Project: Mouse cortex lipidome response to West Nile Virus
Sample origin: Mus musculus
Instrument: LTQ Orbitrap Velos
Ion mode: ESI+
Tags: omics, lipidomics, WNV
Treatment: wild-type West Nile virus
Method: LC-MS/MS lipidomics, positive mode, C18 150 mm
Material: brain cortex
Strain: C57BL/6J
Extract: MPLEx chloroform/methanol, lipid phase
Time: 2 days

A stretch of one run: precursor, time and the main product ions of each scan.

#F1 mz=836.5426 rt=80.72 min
m/z 651.691 100 / 552.296 23 / 777.724 19 / 793.763 12 / 738.734 10 / 487.237 10 / 749.717 9 / 695.592 7 / 373.303 5 / 184.079 5 / 553.181 5 / 530.376 5 / 778.472 4 / 614.583 4 / 748.783 4 / 805.715 4 / 818.914 4 / 629.758 4 / 443.387 3 / 508.360 3 / 384.394 3.

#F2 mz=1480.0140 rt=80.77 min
m/z 877.584 100 / 603.606 32 / 878.586 18 / 876.604 16 / 875.538 9 / 604.670 5 / 859.564 5 / 879.638 4 / 902.734 4 / 602.646 4 / 601.672 3 / 901.696 3 / 852.562 3.

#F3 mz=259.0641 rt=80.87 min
m/z 241.177 100 / 216.971 50 / 199.113 32 / 143.165 28 / 242.140 25 / 175.125 24 / 230.217 16 / 170.123 16 / 215.128 14 / 216.015 12 / 173.213 11 / 181.074 10 / 156.972 9 / 213.223 9 / 195.086 9 / 135.136 7 / 207.153 7 / 191.163 6 / 203.181 6 / 201.251 5 / 99.129 4 / 230.972 4.

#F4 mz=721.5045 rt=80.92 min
m/z 661.310 100 / 647.819 49 / 636.041 49 / 703.553 44 / 580.565 38 / 663.561 35 / 575.434 35 / 565.804 35 / 633.521 34 / 547.569 32 / 652.539 30 / 704.682 30 / 393.293 27 / 184.075 24 / 586.835 23 / 411.333 23 / 623.679 23 / 403.293 22 / 605.469 21 / 702.508 21 / 397.454 21 / 678.343 20 / 384.265 20 / 431.287 20 / 353.365 19 / 564.392 19 / 473.326 18 / 459.280 18 / 601.473 18 / 687.652 18 / 437.175 17 / 533.575 17 / 595.554 17 / 309.378 16 / 649.578 16 / 549.537 16.

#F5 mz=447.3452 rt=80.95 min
m/z 289.148 100 / 141.050 77 / 307.158 36 / 429.432 29 / 430.410 5 / 359.155 5 / 149.010 4 / 389.068 4 / 365.042 4 / 405.256 3 / 387.254 3 / 287.231 3.

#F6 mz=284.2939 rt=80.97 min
m/z 266.246 100 / 248.230 66 / 267.274 25 / 249.263 11 / 265.314 7 / 164.157 5.

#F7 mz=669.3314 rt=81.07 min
m/z 611.029 100 / 651.504 74 / 283.270 60 / 311.319 58 / 650.459 39 / 609.170 33 / 537.563 25 / 595.400 24 / 652.452 23 / 609.979 20 / 531.318 16 / 550.894 15 / 449.196 15 / 284.216 14 / 627.314 14 / 511.062 14 / 635.435 14 / 312.228 14 / 607.384 13 / 437.267 12 / 341.185 12 / 603.431 12 / 507.481 12 / 553.381 12 / 466.476 12 / 605.527 11 / 415.177 11 / 625.433 10 / 357.215 10 / 465.403 10 / 532.673 10 / 395.218 10 / 549.519 9 / 525.070 9 / 235.074 9 / 340.036 9.

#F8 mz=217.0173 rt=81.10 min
m/z 157.140 100 / 155.101 62 / 199.126 50 / 175.049 39 / 173.128 18 / 158.133 13 / 114.119 11 / 147.097 11 / 200.128 8 / 160.995 7 / 129.948 5 / 189.149 5 / 156.109 5.

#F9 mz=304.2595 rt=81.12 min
m/z 286.245 100 / 262.217 66 / 287.213 55 / 244.235 41 / 246.029 30 / 121.036 26 / 113.104 23 / 259.152 23 / 302.091 21 / 123.115 19 / 248.172 18 / 185.092 18 / 226.089 16 / 111.095 13 / 219.059 10 / 205.013 10 / 258.254 8 / 149.966 8 / 217.015 7 / 143.050 6 / 274.054 6 / 215.199 6 / 127.074 6 / 260.303 6 / 255.997 5 / 147.955 4 / 133.075 4 / 188.115 4 / 217.987 3.

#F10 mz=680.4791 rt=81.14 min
m/z 624.275 100 / 662.422 81 / 620.194 43 / 593.441 29 / 637.273 22 / 635.253 20 / 519.606 19 / 526.374 17 / 311.374 17 / 580.525 16 / 448.857 15 / 293.150 15 / 592.423 15 / 267.036 15 / 644.267 15 / 663.369 14 / 648.473 14 / 348.278 13 / 537.171 13 / 323.371 12 / 545.542 12 / 510.089 12 / 484.395 11 / 551.636 10 / 444.538 10 / 595.159 9 / 574.520 9 / 532.412 9 / 488.266 9 / 565.336 9 / 567.325 9 / 223.268 9 / 575.601 9 / 481.270 8 / 378.271 8 / 489.559 8.

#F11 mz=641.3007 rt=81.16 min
m/z 623.320 100 / 283.272 44 / 624.338 30 / 581.536 25 / 553.372 22 / 340.190 20 / 583.453 18 / 496.329 18 / 483.345 16 / 386.470 14 / 567.578 13 / 455.533 11 / 527.210 10 / 353.138 10 / 611.129 9 / 253.136 9 / 541.406 9 / 612.626 9 / 416.293 9 / 284.338 8 / 355.165 8 / 487.380 8 / 267.207 8 / 514.248 7 / 331.175 7 / 556.213 7 / 491.490 7 / 237.175 6 / 177.161 6 / 387.198 6 / 579.467 6 / 593.391 6 / 465.286 6 / 503.056 5 / 535.376 5 / 566.455 5.

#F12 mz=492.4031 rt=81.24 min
m/z 447.310 100 / 474.397 23 / 446.474 8 / 457.441 7 / 270.230 6 / 434.406 6 / 432.680 6 / 475.320 5 / 325.221 4 / 456.361 4 / 433.761 4 / 462.270 4 / 289.223 3.
